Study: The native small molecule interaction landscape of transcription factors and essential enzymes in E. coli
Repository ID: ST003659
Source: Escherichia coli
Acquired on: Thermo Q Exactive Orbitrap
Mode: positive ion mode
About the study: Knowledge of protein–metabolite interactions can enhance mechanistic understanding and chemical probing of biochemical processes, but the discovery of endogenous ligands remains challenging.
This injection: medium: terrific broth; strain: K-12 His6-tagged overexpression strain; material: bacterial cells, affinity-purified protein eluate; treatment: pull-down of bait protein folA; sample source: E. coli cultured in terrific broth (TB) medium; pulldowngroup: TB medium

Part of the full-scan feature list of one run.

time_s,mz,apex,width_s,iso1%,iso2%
66,1012.737,6.7e5,10,19,-
66,398.884,6.5e5,10,-,-
66,638.833,6.5e5,6,-,-
66,866.725,6.3e5,8,-,-
66,1264.684,6.3e5,9,-,-
66,1034.719,6.0e5,9,-,-
66,1100.666,5.9e5,7,-,-
66,1326.684,5.8e5,8,-,-
66,356.912,5.7e5,8,-,-
66,870.698,5.7e5,13,-,-
66,1304.703,5.4e5,10,38,-
66,620.796,5.4e5,10,-,-
66,422.884,5.2e5,9,-,-
66,1056.701,5.2e5,9,-,-
66,193.952,5.1e5,8,-,-
66,1016.654,4.9e5,12,-,-
66,862.810,4.7e5,10,-,-
66,1082.627,4.7e5,8,-,-
66,492.850,4.7e5,9,-,-
66,1140.683,4.1e5,8,-,-
66,1144.628,4.0e5,7,-,-
66,462.876,3.8e5,10,-,-
66,603.978,3.8e5,21,-,-
66,1410.666,3.7e5,10,-,-
66,1184.647,3.6e5,5,-,-
66,1188.591,3.5e5,8,-,-
66,1432.647,3.5e5,7,-,-
66,972.718,3.5e5,7,-,-
66,1224.664,3.2e5,8,-,-
66,1118.700,3.2e5,10,-,-
66,1078.684,3.1e5,9,-,-
66,616.851,3.0e5,9,-,-
66,448.886,2.9e5,8,-,-
66,1388.683,2.6e5,10,-,-
66,700.833,2.2e5,7,-,-
66,1308.647,2.2e5,7,-,-
66,1038.665,2.2e5,7,-,-
66,528.848,2.2e5,10,-,-
66,164.143,2.2e5,14,-,-
66,888.708,2.1e5,10,-,-
66,280.923,2.1e5,7,-,-
66,1370.646,2.1e5,10,-,-
66,1250.592,2.0e5,6,-,-
66,678.851,1.9e5,7,-,-
66,565.976,1.8e5,12,-,-
66,722.815,1.8e5,8,-,-
66,382.889,1.8e5,13,-,-
66,921.870,1.8e5,8,-,-
66,1330.630,1.5e5,7,-,-
66,604.955,1.4e5,16,-,-
66,364.904,1.4e5,8,-,-
66,1023.888,1.3e5,10,-,-
66,890.781,1.3e5,12,-,-
66,568.841,1.2e5,9,-,-
66,413.265,1.1e5,8,-,-
66,155.154,9.9e4,13,-,-
67,168.945,3.5e7,20,1,1
67,208.938,6.8e6,19,-,-
67,314.902,5.9e6,15,3,2
67,252.927,4.8e6,15,4,-
67,530.827,4.4e6,12,7,-
67,654.828,4.1e6,12,10,8
67,592.801,3.9e6,10,7,-
67,420.866,3.2e6,12,4,-
67,354.894,2.2e6,15,-,-
67,212.935,1.6e6,15,-,-
67,1158.721,1.2e6,9,20,-
67,742.755,1.2e6,10,-,-
67,928.755,1.1e6,12,19,-
67,1242.703,8.5e5,10,-,-
67,1096.720,7.9e5,7,-,-
67,950.737,7.6e5,12,-,-
67,910.721,6.7e5,9,-,-
67,976.663,6.6e5,9,-,-
67,844.773,6.2e5,12,-,-
67,1348.666,4.9e5,9,-,-
67,1286.666,4.5e5,8,-,-
67,248.930,3.6e5,13,-,-
67,848.719,3.2e5,12,-,-
67,731.924,3.1e5,12,-,-
67,1228.589,2.9e5,9,-,-
67,598.814,2.8e5,8,-,-
67,1246.646,2.8e5,9,-,-
67,793.924,2.7e5,20,-,-
67,564.963,2.4e5,16,-,-
67,1162.665,2.1e5,13,-,-
67,295.237,1.8e5,11,-,-
67,822.740,1.8e5,10,-,-
67,837.889,1.5e5,14,-,-
67,1392.628,1.5e5,8,-,-
67,1312.593,1.4e5,7,-,-
67,356.855,1.3e5,15,-,-
67,229.140,1.2e5,12,-,-
68,150.127,1.5e6,14,12,-
68,1122.619,4.3e5,10,-,-
68,464.855,2.5e5,10,-,-
68,1060.646,2.3e5,9,-,-
68,1206.627,2.2e5,9,-,-
68,498.992,2.1e5,21,-,-
68,844.722,2.0e5,10,-,-
68,1334.556,1.7e5,13,-,-
68,709.916,1.7e5,18,-,-
68,178.158,1.7e5,22,-,-
68,537.981,1.4e5,7,-,-
68,433.020,1.4e5,14,-,-
68,877.906,1.3e5,15,-,-
68,888.741,1.1e5,8,-,-
70,186.109,3.7e6,27,10,-
70,603.952,1.1e6,19,-,-
70,128.914,2.8e5,20,-,-
70,994.699,2.6e5,12,-,-
70,775.888,2.3e5,12,-,-
70,765.740,2.2e5,12,-,-
70,889.744,2.0e5,8,-,-
70,477.010,1.2e5,12,-,-
70,1268.632,1.2e5,7,-,-
71,116.143,1.3e6,37,12,-
71,753.906,2.2e5,18,-,-
71,1222.726,1.4e5,10,-,-
71,942.749,1.3e5,8,-,-
71,158.153,1.2e5,11,-,-
71,137.000,1.0e5,7,-,-
71,688.963,9.6e4,8,-,-
72,581.997,4.8e5,21,-,-
72,815.906,2.2e5,15,-,-
72,128.993,2.0e5,9,-,-
72,532.831,1.8e5,12,-,-
72,242.218,8.6e4,12,-,-
73,290.852,2.6e5,20,-,-
73,190.953,2.0e5,16,-,-
73,170.177,1.7e5,8,-,-
73,344.019,1.2e5,26,-,-
73,265.364,1.1e5,15,-,-
74,144.138,1.2e5,21,-,-
75,811.960,1.1e5,20,-,-
77,183.185,3.7e5,24,-,-
77,181.100,2.2e5,48,-,-
77,631.947,9.0e4,7,-,-
77,493.973,9.0e4,11,-,-
78,239.088,1.5e5,12,-,-
79,330.845,1.9e5,21,-,-
80,224.881,2.6e5,26,-,-
80,199.216,2.1e5,39,-,-
84,184.888,3.7e5,35,-,-
85,469.147,1.3e5,20,-,-
85,235.335,1.2e5,21,-,-
85,1391.281,1.1e5,28,-,-
85,304.026,8.8e4,25,-,-
88,297.211,3.0e5,24,-,-
88,403.176,1.9e5,27,-,-
88,265.361,1.2e5,16,-,-
90,235.143,1.2e5,24,-,-
91,118.157,2.5e5,15,-,-
91,260.063,1.5e5,31,-,-
91,302.003,9.1e4,14,-,-
92,282.044,1.2e5,31,-,-
92,363.183,1.1e5,16,-,-
93,257.219,8.5e5,22,16,-
93,302.228,1.0e5,34,-,-
98,162.906,1.1e5,37,-,-
105,265.359,8.6e4,14,-,-
112,118.089,2.0e5,27,-,-
114,203.242,8.9e4,8,-,-
116,203.247,3.2e5,35,-,-
124,290.883,1.3e5,26,-,-
125,144.927,6.6e5,36,-,-
125,118.088,1.5e5,19,-,-
126,265.359,8.8e4,12,-,-
128,250.890,1.8e5,36,-,-
129,184.919,1.4e5,30,-,-
129,356.855,8.4e4,30,-,-
130,155.920,9.0e4,55,-,-
133,155.154,1.8e5,49,-,-
135,265.130,1.1e5,53,-,-
142,156.990,1.1e5,119,-,-
143,126.127,1.0e5,58,-,-
148,304.096,1.2e5,74,-,-
150,199.073,1.0e5,72,-,-
150,216.050,9.6e4,33,-,-
150,217.047,9.5e4,46,-,-
150,115.964,9.2e4,74,-,-
150,116.962,8.9e4,63,-,-
152,492.403,2.1e5,56,35,-
154,709.150,1.2e5,266,-,-
160,362.194,1.5e5,53,-,-
161,218.082,2.7e5,74,-,-
164,302.100,2.9e5,82,-,-
165,177.055,2.4e5,54,-,-
168,321.167,2.7e5,68,18,59
169,160.133,8.4e4,80,-,-
173,293.172,1.0e5,31,-,-
173,120.138,9.6e4,12,-,-
175,156.078,1.2e5,92,-,-
179,192.052,8.9e4,10,-,-
180,157.988,1.4e5,83,-,-
183,265.129,1.1e5,17,-,-
191,266.251,2.2e7,413,-,-
193,118.088,2.0e5,54,-,-
193,265.136,1.3e5,50,-,-
195,267.254,1.6e6,412,-,-
